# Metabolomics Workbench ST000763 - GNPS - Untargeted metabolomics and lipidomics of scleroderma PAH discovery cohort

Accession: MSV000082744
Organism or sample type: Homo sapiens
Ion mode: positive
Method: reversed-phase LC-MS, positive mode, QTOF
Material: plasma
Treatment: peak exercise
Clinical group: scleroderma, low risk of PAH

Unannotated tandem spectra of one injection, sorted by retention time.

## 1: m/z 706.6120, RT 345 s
[
(184.0737;100)
(185.0769;46)
(186.0781;37)
(187.0801;6)
(688.5718;5)
]

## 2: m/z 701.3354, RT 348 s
[
(184.0729;100)
(683.5593;8)
]

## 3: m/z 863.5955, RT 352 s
[
(264.2683;18)
(265.2716;11)
(503.5021;9)
(520.5087;25)
(521.5130;68)
(538.5229;4)
(539.5248;11)
(603.5355;7)
(683.5661;4)
(845.6188;100)
]

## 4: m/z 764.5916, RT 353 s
[
(184.0738;28)
(623.5016;10)
(706.5382;100)
]

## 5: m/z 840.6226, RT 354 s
[
(184.0732;53)
(782.5684;100)
]

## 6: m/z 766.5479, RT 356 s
[
(184.0732;12)
(561.4841;1)
(577.5173;6)
(583.4685;5)
(623.5039;1)
(624.5030;2)
(625.5110;13)
(707.4582;7)
(708.5409;2)
(766.5542;100)
]

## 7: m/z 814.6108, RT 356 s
[
(184.0735;24)
(627.5366;5)
(628.5383;4)
(629.5416;24)
(673.5200;8)
(756.5543;100)
]

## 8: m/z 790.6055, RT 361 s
[
(184.0730;22)
(369.3522;8)
(649.5188;5)
(732.5545;100)
]

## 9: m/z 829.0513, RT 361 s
[
(146.9819;5)
(623.4923;6)
(624.5052;7)
(645.4850;98)
(646.4897;53)
(769.4725;100)
(770.4799;62)
(807.5609;5)
(829.0546;14)
]

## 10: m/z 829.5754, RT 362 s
[
(184.0722;4)
(624.5037;8)
(645.4830;12)
(646.4885;85)
(769.4780;11)
(770.4799;100)
]

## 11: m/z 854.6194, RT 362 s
[
(184.0721;13)
(379.3012;2)
(577.5281;3)
(671.4892;6)
(671.5331;2)
(796.4974;2)
(819.5662;7)
(837.5571;3)
(837.6030;7)
(854.6141;100)
]

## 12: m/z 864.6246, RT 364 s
[
(184.0738;10)
(540.5359;4)
(806.5687;100)
(864.6252;19)
]

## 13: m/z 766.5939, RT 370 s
[
(184.0729;30)
(625.5098;22)
(758.5703;100)
]

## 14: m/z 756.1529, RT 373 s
[
(184.0731;100)
(185.0755;10)
]

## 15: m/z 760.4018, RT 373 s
[
(124.9998;6)
(184.0731;100)
(185.0760;51)
(186.0779;26)
(758.1473;8)
]

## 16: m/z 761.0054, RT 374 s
[
(124.9999;5)
(184.0735;100)
(185.0766;32)
(186.0782;14)
]

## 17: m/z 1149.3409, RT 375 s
[
(184.0728;15)
(758.5680;100)
(759.5721;48)
(760.5746;13)
(780.5501;60)
(781.5544;65)
(782.5641;39)
(1149.3383;41)
]

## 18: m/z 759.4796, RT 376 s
[
(125.0000;9)
(184.0728;100)
(185.0755;43)
(757.1483;11)
]

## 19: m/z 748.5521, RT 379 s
[
(184.0734;16)
(185.0765;5)
(186.0778;2)
(359.2583;12)
(361.2724;7)
(388.2609;4)
(390.2766;9)
(482.2682;1)
(607.5076;10)
(748.5612;100)
]

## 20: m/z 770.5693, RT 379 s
[
(184.0732;16)
(579.5350;5)
(580.5342;7)
(581.5407;33)
(753.5608;4)
(770.5721;100)
]

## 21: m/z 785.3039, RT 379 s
[
(125.0000;7)
(184.0728;100)
(185.0754;34)
(783.0793;11)
]

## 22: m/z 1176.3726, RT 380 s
[
(184.0726;9)
(759.5759;6)
(784.5815;100)
(785.5829;25)
(786.5835;7)
(809.5976;5)
]

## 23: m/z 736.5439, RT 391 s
[
(184.0735;100)
(185.0767;41)
(186.0779;18)
(734.2250;4)
]

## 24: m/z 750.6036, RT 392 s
[
(184.0728;11)
(363.2889;8)
(364.2614;34)
(365.2649;45)
(366.2679;23)
(385.2744;52)
(386.2778;100)
(387.2807;79)
(609.5187;88)
(732.5239;8)
]

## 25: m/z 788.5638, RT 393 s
[
(184.0730;100)
(185.0763;30)
(186.0773;29)
(603.5326;43)
(605.4891;10)
(647.5009;23)
(729.4823;42)
(745.4673;15)
(766.5699;10)
(785.5866;10)
]

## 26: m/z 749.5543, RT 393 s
[
(364.2616;43)
(365.2650;34)
(385.2745;74)
(386.2779;100)
(509.2845;7)
(608.5106;43)
(731.5148;6)
]

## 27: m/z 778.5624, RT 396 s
[
(184.0715;6)
(387.2811;4)
(579.5387;17)
(593.5471;3)
(637.5098;2)
(637.5352;3)
(760.5841;9)
(761.5930;11)
(762.5863;5)
(778.5699;100)
]

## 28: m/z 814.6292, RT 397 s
[
(184.0731;14)
(185.0762;2)
(186.0777;2)
(629.5427;3)
(758.5702;34)
(814.6231;100)
]

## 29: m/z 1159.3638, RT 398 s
[
(184.0726;12)
(760.5841;84)
(761.5869;100)
(762.5936;73)
(763.5876;20)
(779.5659;9)
(794.5954;4)
(795.6172;7)
(796.6106;10)
(834.5806;5)
]

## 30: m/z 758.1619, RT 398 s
[
(184.0730;100)
(185.0757;6)
]

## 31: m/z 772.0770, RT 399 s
[
(184.0732;100)
(185.0756;12)
(599.5013;7)
(600.5048;5)
(723.4921;8)
(724.4958;6)
(760.5818;53)
(761.5860;50)
(762.5870;4)
(772.0713;11)
]

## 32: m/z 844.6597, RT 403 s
[
(184.0731;18)
(786.6005;100)
]

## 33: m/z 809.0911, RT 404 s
[
(184.0728;100)
(625.5157;14)
(626.5213;8)
(749.5065;16)
(750.5096;12)
(786.6000;22)
(787.6000;8)
(788.6128;11)
(791.6411;5)
]

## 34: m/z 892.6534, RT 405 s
[
(184.0720;23)
(526.3276;16)
(794.6865;9)
(810.5850;20)
(833.5313;15)
(834.5632;20)
(834.6039;100)
]

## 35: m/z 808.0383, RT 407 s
[
(184.0734;47)
(185.0774;5)
(625.5195;13)
(749.5118;18)
(786.5983;75)
(787.6033;100)
(788.6105;47)
]

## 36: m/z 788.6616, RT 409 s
[
(125.0007;8)
(184.0736;100)
(185.0764;56)
(186.0781;32)
(786.0903;12)
]

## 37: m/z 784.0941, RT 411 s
[
(184.0735;100)
(185.0778;8)
]

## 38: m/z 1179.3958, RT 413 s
[
(184.0717;8)
(786.6031;100)
(787.6022;13)
(808.5869;6)
]

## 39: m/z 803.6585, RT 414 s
[
(184.0737;21)
(185.0765;2)
(413.2645;2)
(720.5854;1)
(743.5826;2)
(744.5903;3)
(745.5900;37)
(803.6567;100)
]

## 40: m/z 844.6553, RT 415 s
[
(184.0736;11)
(786.6013;100)
(844.6442;30)
]

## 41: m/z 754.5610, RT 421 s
[
(364.2615;4)
(364.2941;2)
(365.2655;6)
(366.2675;3)
(389.3034;7)
(390.3097;15)
(391.3093;10)
(613.5488;24)
(639.5692;1)
(754.5659;100)
]

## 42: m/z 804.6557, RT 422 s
[
(184.0728;15)
(746.6072;100)
]

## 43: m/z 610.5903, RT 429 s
[
(59.0630;15)
(311.2573;8)
(312.2578;17)
(313.2646;24)
(337.2696;12)
(338.2747;18)
(339.2787;15)
(575.4897;97)
(593.5021;20)
(610.5859;100)
]

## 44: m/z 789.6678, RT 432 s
[
(124.9999;7)
(184.0724;100)
(185.0753;44)
(787.0994;13)
]

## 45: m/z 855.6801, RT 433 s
[
(184.0739;15)
(752.5668;6)
(754.5699;5)
(795.6177;6)
(796.6284;6)
(797.6279;100)
(855.6785;35)
]

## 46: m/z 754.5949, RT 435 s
[
(361.2745;43)
(362.2783;85)
(363.2814;53)
(392.2931;31)
(393.2973;56)
(394.3004;31)
(485.2856;8)
(612.5452;8)
(613.5505;100)
(736.5545;9)
]

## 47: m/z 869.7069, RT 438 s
[
(184.0737;20)
(811.5983;5)
(811.6677;100)
(813.6190;11)
]

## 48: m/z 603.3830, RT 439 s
[
(88.1129;100)
]

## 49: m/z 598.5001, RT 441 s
[
(299.2227;31)
(327.2556;9)
(353.2757;7)
(355.2851;9)
(381.3064;13)
(409.3347;21)
(437.3691;8)
(465.3895;8)
(493.4277;22)
(598.5058;100)
]

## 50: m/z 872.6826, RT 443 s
[
(184.0735;14)
(814.6315;100)
]

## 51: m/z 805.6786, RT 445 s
[
(184.0727;19)
(664.5740;1)
(746.6028;4)
(747.6086;5)
(749.5251;1)
(773.6503;1)
(774.6603;1)
(795.6315;2)
(796.6350;2)
(805.6716;100)
]

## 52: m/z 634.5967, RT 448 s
[
(203.1781;4)
(269.2268;7)
(287.2365;10)
(313.2741;100)
(337.2746;9)
(339.2902;6)
(361.2736;15)
(599.5031;24)
(617.5127;36)
]

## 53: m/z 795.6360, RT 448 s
[
(612.5688;10)
(736.5583;21)
(795.6302;100)
]

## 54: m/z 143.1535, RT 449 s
[
(59.0631;14)
(84.0822;5)
(101.1088;11)
(102.0919;1)
(143.1544;100)
]

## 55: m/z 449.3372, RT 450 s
[
(59.0630;66)
(162.9476;8)
(222.0236;3)
(262.2563;8)
(410.3079;11)
(419.3108;74)
(419.8098;7)
(420.3164;3)
(449.3369;100)
]

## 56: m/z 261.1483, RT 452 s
[
(98.9766;100)
(99.9810;16)
(140.0074;23)
(141.0398;19)
(142.0851;14)
(159.9653;15)
(160.0348;54)
(160.0474;15)
(201.0500;17)
(201.0677;48)
]

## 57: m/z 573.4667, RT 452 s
[
(59.0632;19)
(285.2447;5)
(300.2563;13)
(313.2727;17)
(314.2776;8)
(328.2852;11)
(538.4622;6)
(538.4878;54)
(538.5205;7)
(573.4587;100)
]

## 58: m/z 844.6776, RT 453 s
[
(182.1664;4)
(184.0729;22)
(664.6227;5)
(682.6304;4)
(785.5467;14)
(786.5898;100)
(788.6151;37)
]

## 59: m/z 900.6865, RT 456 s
[
(184.0713;37)
(813.6804;100)
(840.5955;9)
(842.6475;6)
]

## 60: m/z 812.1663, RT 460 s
[
(184.0730;57)
(750.5769;19)
(751.5800;14)
(776.5942;19)
(777.5979;17)
(787.6669;60)
(788.6722;53)
(809.6458;100)
(810.6539;77)
(812.1644;36)
]

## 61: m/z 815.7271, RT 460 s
[
(184.0733;100)
(185.0764;39)
(186.0779;15)
(797.6788;10)
(813.0858;4)
]

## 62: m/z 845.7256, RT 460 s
[
(184.0733;17)
(787.6671;100)
(845.7178;20)
]

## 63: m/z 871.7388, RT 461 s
[
(184.0738;17)
(813.6834;100)
(871.7340;17)
]

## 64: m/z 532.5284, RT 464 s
[
(89.0607;5)
(143.0157;26)
(151.0958;28)
(329.2144;34)
(515.3575;5)
(515.4124;100)
(532.5293;66)
]

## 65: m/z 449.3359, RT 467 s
[
(59.0632;70)
(419.3205;4)
(449.3372;100)
]

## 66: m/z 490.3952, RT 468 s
[
(83.0880;5)
(100.1126;69)
(389.1746;4)
(407.2426;7)
(490.3893;100)
]

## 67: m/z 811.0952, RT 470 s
[
(184.0717;6)
(264.2676;33)
(612.6003;10)
(614.6202;4)
(630.6147;50)
(631.6252;10)
(648.6221;7)
(752.5944;9)
(792.6703;100)
(793.6735;34)
]

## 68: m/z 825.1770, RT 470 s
[
(184.0728;95)
(640.6177;21)
(641.6042;82)
(642.6006;27)
(765.5988;100)
(766.5913;31)
(813.6785;98)
(814.6866;67)
(823.6636;18)
(825.1885;29)
]

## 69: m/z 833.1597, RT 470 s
[
(184.0715;6)
(361.2769;3)
(612.6088;2)
(630.6075;3)
(692.6113;4)
(774.6226;3)
(792.5949;3)
(793.5548;2)
(803.6249;3)
(833.1553;100)
]

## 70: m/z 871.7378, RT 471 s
[
(184.0729;16)
(813.6812;100)
(871.7386;25)
]

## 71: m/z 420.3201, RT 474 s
[
(118.9215;3)
(162.9451;15)
(222.0217;7)
(264.2706;6)
(313.0063;6)
(323.0007;3)
(325.0427;5)
(367.3402;3)
(411.3141;27)
(420.3210;100)
]

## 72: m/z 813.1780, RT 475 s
[
(184.0734;99)
(640.6001;13)
(641.6025;11)
(764.5901;26)
(765.5980;24)
(795.6830;5)
(801.6826;100)
(802.6888;92)
(813.1720;34)
]

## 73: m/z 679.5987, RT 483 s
[
(59.0629;100)
(381.3004;29)
(382.3041;34)
(383.3155;17)
(384.3200;20)
(490.3948;36)
(492.4171;18)
(518.4290;20)
(602.5863;18)
(662.5457;17)
]

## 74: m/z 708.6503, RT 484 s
[
(88.1136;100)
(337.2744;5)
(439.1968;5)
(551.3289;15)
(603.5755;7)
(603.5953;9)
(607.3966;10)
(621.5884;11)
(663.4565;20)
]

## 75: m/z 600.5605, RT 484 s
[
(299.2589;7)
(313.2737;33)
(327.2908;37)
(341.3028;10)
(383.3128;5)
(415.2549;6)
(565.5190;100)
(583.5330;5)
(600.5678;86)
]

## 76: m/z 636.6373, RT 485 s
[
(59.0631;9)
(264.2698;33)
(282.2774;5)
(337.2691;5)
(339.2912;6)
(578.5893;4)
(588.5970;6)
(601.5231;12)
(618.6174;92)
(636.6385;100)
]

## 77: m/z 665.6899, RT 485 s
[
(262.2527;15)
(339.2884;16)
(340.2918;16)
(365.3053;17)
(366.3083;19)
(602.5844;57)
(620.5959;17)
(630.5521;100)
(648.5616;28)
(665.6940;28)
]

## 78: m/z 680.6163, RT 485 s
[
(59.0626;16)
(382.3020;6)
(383.3083;5)
(384.3199;6)
(491.3982;7)
(495.2683;15)
(551.3256;15)
(607.3918;38)
(663.4531;100)
]

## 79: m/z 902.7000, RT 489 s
[
(184.0728;12)
(815.6950;11)
(902.6979;100)
]

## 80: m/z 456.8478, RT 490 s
[
(162.9428;7)
(222.0200;8)
(264.2762;11)
(418.3140;8)
(418.3373;6)
(418.8255;14)
(427.3289;100)
(427.8250;38)
(427.8475;5)
(436.3473;6)
]

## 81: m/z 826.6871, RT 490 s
[
(184.0735;25)
(654.6120;14)
(778.6088;31)
(815.6982;100)
(816.7028;5)
]

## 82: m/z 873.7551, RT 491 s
[
(184.0735;15)
(815.6979;100)
(873.7494;17)
]

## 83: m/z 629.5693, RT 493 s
[
(355.2839;8)
(356.2870;10)
(383.3159;35)
(384.3185;60)
(411.3465;51)
(412.3510;100)
(439.3787;24)
(440.3819;63)
(467.4100;15)
(468.4130;50)
]

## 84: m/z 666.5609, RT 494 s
[
(59.0632;17)
(337.2742;47)
(369.3011;22)
(369.3356;58)
(407.3146;13)
(449.3642;7)
(561.4875;16)
(631.5646;100)
(648.6281;41)
(649.5678;11)
]

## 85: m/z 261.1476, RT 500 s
[
(98.9774;100)
(99.9782;24)
(140.0024;17)
(141.0045;25)
(141.0401;38)
(159.0385;10)
(160.0009;20)
(160.0335;30)
(201.0254;11)
(201.0667;42)
]

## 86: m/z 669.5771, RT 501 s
[
(59.0621;96)
(279.1755;28)
(313.2679;17)
(355.2749;32)
(606.6187;18)
(610.6247;12)
(624.6157;57)
(624.6429;48)
(651.5486;100)
(651.6536;24)
]

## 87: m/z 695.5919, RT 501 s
[
(59.0635;18)
(580.5370;76)
(695.5880;100)
]

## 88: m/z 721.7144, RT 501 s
[
(59.0631;59)
(88.1131;24)
(580.5308;45)
(604.5880;33)
(604.6199;13)
(616.6031;14)
(620.5211;12)
(622.6055;17)
(661.5095;17)
(721.7141;100)
]

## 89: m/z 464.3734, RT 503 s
[
(74.0977;79)
(88.1142;7)
(162.9494;5)
(184.0759;6)
(425.3217;7)
(429.0836;5)
(434.3316;71)
(435.3394;6)
(447.1210;9)
(464.3696;100)
]

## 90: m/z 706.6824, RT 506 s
[
(59.0630;10)
(264.2686;1)
(409.3311;3)
(463.3754;2)
(491.4105;1)
(517.4221;1)
(545.4512;2)
(605.5945;2)
(630.6181;3)
(706.6799;100)
]

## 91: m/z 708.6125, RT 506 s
[
(59.0628;2)
(88.1125;2)
(492.3966;2)
(495.2671;1)
(551.3304;1)
(613.6296;1)
(621.4413;1)
(631.6191;5)
(663.4396;1)
(708.6108;100)
]

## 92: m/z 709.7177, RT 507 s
[
(88.1127;34)
(264.2685;3)
(604.5966;20)
(622.6101;8)
(709.7147;100)
]

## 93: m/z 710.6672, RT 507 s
[
(88.1131;100)
(89.1169;10)
(264.2729;5)
(604.5889;4)
(605.6047;38)
(622.6150;6)
(623.6118;17)
]

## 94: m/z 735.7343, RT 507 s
[
(88.1135;30)
(264.2693;2)
(612.6028;2)
(630.6120;20)
(648.6245;8)
(735.7328;100)
]

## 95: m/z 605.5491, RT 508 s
[
(236.2370;100)
(237.2401;80)
(254.2476;17)
(255.2534;7)
(264.2680;41)
(265.2708;41)
(279.1148;9)
(282.2792;9)
(575.5943;16)
(587.5916;50)
]

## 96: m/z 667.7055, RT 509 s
[
(236.2372;7)
(339.2888;16)
(340.2926;20)
(367.3193;17)
(368.3225;22)
(586.5946;7)
(604.6022;45)
(622.6151;21)
(632.5698;100)
(650.5696;10)
]

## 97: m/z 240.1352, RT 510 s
[
(85.0408;32)
(127.0870;82)
(139.0859;8)
(149.0222;9)
(156.0742;11)
(180.1088;8)
(180.9807;26)
(198.1283;19)
(223.1165;14)
(240.1349;100)
]

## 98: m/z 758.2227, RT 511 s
[
(147.0651;2)
(184.0728;3)
(221.0836;3)
(281.0503;15)
(341.0180;7)
(355.0714;5)
(415.0354;5)
(429.0881;8)
(503.1057;12)
(758.2206;100)
]

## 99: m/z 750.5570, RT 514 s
[
(88.1131;13)
(102.1292;2)
(439.3699;1)
(467.4148;1)
(519.4403;2)
(521.4548;2)
(630.6168;1)
(633.6323;2)
(645.6292;2)
(750.5563;100)
]

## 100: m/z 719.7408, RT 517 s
[
(88.1129;33)
(340.2897;5)
(600.6172;5)
(618.6187;36)
(659.6187;10)
(661.5219;12)
(661.5523;6)
(701.5254;9)
(701.6615;6)
(719.7336;100)
]

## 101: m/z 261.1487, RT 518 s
[
(98.9762;100)
(140.0037;36)
(141.0037;37)
(158.9956;39)
(159.0496;30)
(159.9919;44)
(160.0339;24)
(160.0459;18)
(219.1248;21)
(242.9651;29)
]

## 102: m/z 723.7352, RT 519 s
[
(88.1133;43)
(264.2670;4)
(369.3524;3)
(370.3561;3)
(600.6072;2)
(618.6166;27)
(636.6296;10)
(723.7330;100)
]

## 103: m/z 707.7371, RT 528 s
[
(88.1139;28)
(433.3307;10)
(467.4191;11)
(468.4106;39)
(491.4026;10)
(496.4312;10)
(522.4678;10)
(523.4737;24)
(524.4753;75)
(707.7408;100)
]

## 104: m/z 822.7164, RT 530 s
[
(88.1125;6)
(184.0728;6)
(509.4549;5)
(549.4459;5)
(549.4886;4)
(561.4848;4)
(563.5061;4)
(787.6683;5)
(787.7018;4)
(822.7124;100)
]

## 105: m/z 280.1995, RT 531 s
[
(98.9746;58)
(149.0215;55)
(150.0255;35)
(158.9937;29)
(159.0312;41)
(160.0348;30)
(196.1078;22)
(202.0495;39)
(238.1579;49)
(280.1977;100)
]

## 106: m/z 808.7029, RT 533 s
[
(495.4395;13)
(509.4182;12)
(521.4582;14)
(523.4712;7)
(535.4347;24)
(563.4650;15)
(591.4936;26)
(748.6113;67)
(791.6756;14)
(808.7003;100)
]

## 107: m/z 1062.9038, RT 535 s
[
(308.2922;4)
(309.2984;5)
(310.3086;15)
(311.3122;9)
(413.2676;14)
(638.5458;6)
(640.5666;5)
(672.6245;100)
(1003.7360;5)
(1045.8368;70)
]

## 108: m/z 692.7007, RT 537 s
[
(59.0623;9)
(339.2874;3)
(393.3326;2)
(577.5163;2)
(634.6498;3)
(647.4489;2)
(657.5800;8)
(674.6317;3)
(675.6197;1)
(692.7010;100)
]

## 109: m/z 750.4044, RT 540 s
[
(709.3789;100)
(750.4063;15)
]

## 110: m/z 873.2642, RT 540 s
[
(59.0614;7)
(184.0716;22)
(575.4946;10)
(772.6522;5)
(786.6002;100)
(814.5948;11)
(815.6264;5)
(856.7191;10)
(873.2686;100)
]

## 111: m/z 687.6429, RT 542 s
[
(440.3824;5)
(441.3851;8)
(442.3854;7)
(467.4075;2)
(468.4112;8)
(469.4157;16)
(470.4190;15)
(497.4517;2)
(498.4503;2)
(687.6379;100)
]

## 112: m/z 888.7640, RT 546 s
[
(575.5024;9)
(577.5157;8)
(589.4818;11)
(591.4935;15)
(597.4841;7)
(601.5165;11)
(615.4896;6)
(853.7261;54)
(871.7249;9)
(888.7579;100)
]

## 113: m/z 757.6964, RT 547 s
[
(88.1140;19)
(89.1186;6)
(184.0718;7)
(526.4764;4)
(552.5057;6)
(554.5129;4)
(689.5696;11)
(699.6171;5)
(715.5776;14)
(757.6997;100)
]

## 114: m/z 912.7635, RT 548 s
[
(577.5181;7)
(591.4986;5)
(599.5019;13)
(601.5186;5)
(613.4816;10)
(615.4974;22)
(617.5130;6)
(877.7275;11)
(895.7330;18)
(912.7587;100)
]

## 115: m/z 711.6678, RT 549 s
[
(411.3471;21)
(412.3512;29)
(437.3628;24)
(438.3668;100)
(440.3818;15)
(466.3975;27)
(494.4290;25)
(522.4607;20)
(550.4911;29)
(578.5225;20)
]

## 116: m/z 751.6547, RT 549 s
[
(59.0632;14)
(88.1134;2)
(478.3626;1)
(551.5004;1)
(552.5072;3)
(749.2286;1)
(751.6573;100)
]

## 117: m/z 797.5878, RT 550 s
[
(184.0749;5)
(715.5824;100)
]

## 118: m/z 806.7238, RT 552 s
[
(88.1134;49)
(519.4412;4)
(521.4563;3)
(547.4708;13)
(549.4885;6)
(575.5029;82)
(603.5342;7)
(806.7142;100)
]
